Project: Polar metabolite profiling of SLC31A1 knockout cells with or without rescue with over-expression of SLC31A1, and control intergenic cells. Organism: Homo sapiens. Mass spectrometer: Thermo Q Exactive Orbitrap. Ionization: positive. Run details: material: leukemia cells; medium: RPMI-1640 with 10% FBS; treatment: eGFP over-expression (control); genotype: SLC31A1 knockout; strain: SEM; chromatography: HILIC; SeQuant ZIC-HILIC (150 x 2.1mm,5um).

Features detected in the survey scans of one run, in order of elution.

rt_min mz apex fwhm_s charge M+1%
9.31 236.077 2.5e5 10 - -
9.31 266.109 2.0e5 11 - -
9.33 130.046 2.6e6 11 - -
9.33 130.045 2.5e6 14 - -
9.33 147.084 1.2e6 19 - -
9.33 147.122 6.1e5 13 - -
9.33 73.789 5.9e5 14 - -
9.33 768.092 4.9e5 16 - -
9.33 114.111 3.5e5 40 - -
9.33 80.049 3.1e5 21 - -
9.33 147.090 3.0e5 14 - -
9.33 358.164 2.6e5 11 - -
9.33 73.901 2.2e5 11 - -
9.33 73.901 2.1e5 13 - -
9.33 177.123 2.1e5 13 - -
9.36 131.047 1.3e6 16 - -
9.36 190.119 1.1e6 13 - -
9.36 147.086 6.2e5 16 - -
9.36 130.061 3.4e5 19 - -
9.36 130.033 2.8e5 13 - -
9.36 124.041 2.4e5 10 - -
9.36 176.066 1.8e5 11 - -
9.36 139.098 1.8e5 22 - -
9.39 130.088 5.9e5 14 - -
9.39 216.063 5.0e5 19 - -
9.39 220.082 5.0e5 13 - -
9.39 795.059 2.7e5 6 - -
9.39 127.019 2.5e5 13 - -
9.39 99.055 2.3e5 40 - -
9.39 247.202 2.3e5 18 - -
9.39 501.067 2.0e5 8 - -
9.39 130.013 1.9e5 16 - -
9.41 167.049 1.8e6 14 - -
9.41 199.071 1.8e6 18 1 10
9.41 102.128 1.1e6 311 - -
9.41 272.172 1.0e6 38 - -
9.41 251.037 8.2e5 11 - -
9.41 108.011 6.1e5 14 - -
9.41 398.033 5.9e5 11 - -
9.41 523.049 5.8e5 11 - -
9.41 773.078 5.0e5 11 - -
9.41 243.098 4.7e5 16 - -
9.41 127.021 4.2e5 11 - -
9.41 230.044 4.0e5 10 - -
9.41 200.103 3.9e5 27 - -
9.41 246.181 3.0e5 24 - -
9.41 508.105 3.0e5 10 - -
9.41 259.092 2.9e5 26 - -
9.41 139.018 2.8e5 45 - -
9.41 140.126 2.7e5 42 - -
9.41 226.119 2.7e5 22 - -
9.41 215.223 2.1e5 38 - -
9.41 193.082 1.9e5 14 - -
9.41 384.050 1.8e5 10 - -
9.44 129.139 2.5e6 40 - -
9.44 249.108 1.6e6 27 - -
9.44 169.986 1.2e6 21 - -
9.44 148.004 6.2e5 11 - -
9.44 329.193 6.1e5 13 - -
9.44 389.178 5.9e5 13 - -
9.44 143.049 5.3e5 13 - -
9.44 74.024 4.5e5 13 - -
9.44 175.119 4.3e5 19 - -
9.44 177.025 4.0e5 14 - -
9.44 217.107 3.6e5 137 - -
9.44 133.055 3.3e5 10 - -
9.44 139.086 2.8e5 32 - -
9.44 316.983 2.4e5 11 - -
9.44 214.099 2.2e5 21 - -
9.44 163.098 1.9e5 14 - -
9.47 157.061 9.5e5 24 - -
9.47 176.103 7.2e5 13 - -
9.47 134.058 4.5e5 11 - -
9.47 344.066 3.5e5 13 - -
9.47 112.051 3.1e5 19 - -
9.47 215.114 3.0e5 11 - -
9.47 420.016 2.7e5 13 - -
9.47 276.156 2.6e5 13 - -
9.47 277.103 2.0e5 18 - -
9.47 186.017 1.9e5 6 - -
9.47 200.165 1.8e5 19 - -
9.47 279.159 1.8e5 16 - -
9.47 269.099 1.7e5 14 - -
9.49 155.043 2.5e6 13 - -
9.49 158.165 1.3e6 110 - -
9.49 244.166 1.2e6 35 - -
9.49 136.087 1.1e6 22 - -
9.49 88.039 8.2e5 11 - -
9.49 233.077 8.0e5 18 - -
9.49 219.134 4.9e5 16 - -
9.49 196.108 4.5e5 26 - -
9.49 233.915 3.5e5 19 - -
9.49 187.071 3.4e5 18 - -
9.49 187.225 3.2e5 139 - -
9.49 304.114 3.1e5 11 - -
9.49 96.081 3.0e5 118 - -
9.49 205.118 3.0e5 14 - -
9.49 274.103 2.9e5 42 - -
9.49 217.082 2.6e5 21 - -
9.49 387.199 2.4e5 13 - -
9.49 288.119 2.1e5 38 - -
9.49 301.187 2.1e5 13 - -
9.52 235.913 3.1e5 32 - -
9.52 134.045 2.4e5 10 - -
9.52 169.134 1.9e5 19 - -
9.52 278.135 1.7e5 8 - -
9.55 263.087 2.2e6 14 1 13
9.55 230.186 5.0e5 27 - -
9.55 72.044 2.5e5 21 - -
9.55 255.059 2.2e5 10 - -
9.55 228.027 1.8e5 8 - -
9.55 130.142 1.8e5 19 - -
9.55 243.207 1.7e5 10 - -
9.57 227.114 1.4e6 14 1 10
9.57 212.053 1.2e6 13 - -
9.57 112.112 1.0e6 62 - -
9.57 172.060 7.0e5 14 - -
9.57 227.148 4.4e5 14 - -
9.57 263.074 3.9e5 10 - -
9.57 361.172 3.8e5 18 - -
9.57 191.066 3.3e5 14 - -
9.57 203.066 2.7e5 11 - -
9.57 182.093 2.3e5 18 - -
9.57 502.066 2.2e5 13 - -
9.57 419.189 2.2e5 11 - -
9.57 89.071 1.9e5 21 - -
9.57 358.072 1.8e5 14 - -
9.57 240.142 1.8e5 16 - -
9.57 152.082 1.8e5 18 - -
9.57 159.169 1.7e5 8 - -
9.60 100.076 7.7e5 14 - -
9.60 267.098 3.7e5 11 - -
9.60 177.087 2.6e5 18 - -
9.60 124.041 2.6e5 14 - -
9.60 176.092 2.0e5 16 - -
9.60 285.069 2.0e5 11 - -
9.60 189.123 1.7e5 19 - -
9.63 101.060 1.2e6 13 - -
9.63 128.071 5.0e5 16 - -
9.63 171.185 2.8e5 24 - -
9.63 104.074 2.5e5 10 - -
9.63 104.067 2.4e5 10 - -
9.63 188.176 2.3e5 38 - -
9.63 336.023 1.9e5 13 - -
9.63 137.065 1.9e5 40 - -
9.65 90.091 1.3e6 32 - -
9.65 81.045 1.1e6 19 - -
9.65 333.177 7.3e5 13 - -
9.65 185.056 5.7e5 10 - -
9.65 162.076 4.5e5 14 - -
9.65 231.061 4.5e5 11 - -
9.65 113.090 3.5e5 21 - -
9.65 203.114 3.3e5 13 - -
9.65 377.050 3.0e5 8 - -
9.65 184.181 2.6e5 42 - -
9.65 173.137 2.2e5 19 - -
9.65 120.044 2.2e5 13 - -
9.65 125.035 2.0e5 8 - -
9.65 105.068 1.9e5 13 - -
9.65 166.061 1.7e5 10 - -
9.68 87.092 1.5e6 108 - -
9.68 229.082 9.9e5 10 - -
9.68 144.077 9.5e5 18 - -
9.68 98.071 7.8e5 14 - -
9.68 202.155 7.7e5 21 - -
9.68 89.107 7.4e5 30 - -
9.68 118.065 6.1e5 26 - -
9.68 391.194 5.9e5 11 - -
9.68 142.061 5.8e5 8 - -
9.68 115.075 4.6e5 18 - -
9.68 302.098 3.4e5 11 - -
9.68 403.193 3.3e5 6 - -
9.68 150.076 3.0e5 10 - -
9.68 256.093 3.0e5 19 - -
9.68 202.082 2.9e5 26 - -
9.68 117.102 2.0e5 22 - -
9.68 538.044 2.0e5 10 - -
9.71 252.108 1.4e6 10 - -
9.71 199.144 8.9e5 11 - -
9.71 234.077 7.1e5 14 - -
9.71 238.045 6.8e5 10 - -
9.71 215.066 6.1e5 10 - -
9.71 100.087 6.1e5 18 - -
9.71 175.071 5.9e5 13 - -
9.71 244.129 3.8e5 11 - -
9.71 433.204 3.0e5 8 - -
9.71 237.196 2.5e5 45 - -
9.71 144.065 2.0e5 21 - -
9.73 247.140 2.1e6 11 - -
9.73 110.057 9.8e5 18 - -
9.73 425.045 7.7e5 10 - -
9.73 246.156 6.4e5 8 - -
9.73 363.187 5.8e5 8 - -
9.76 86.096 1.6e6 6 - -
9.76 538.135 7.1e5 8 - -
9.76 786.600 5.0e5 5 - -
9.79 582.210 1.6e6 10 - -
9.79 537.042 1.5e6 16 - -
9.79 516.153 5.8e5 10 - -
9.81 184.048 2.3e6 13 - -
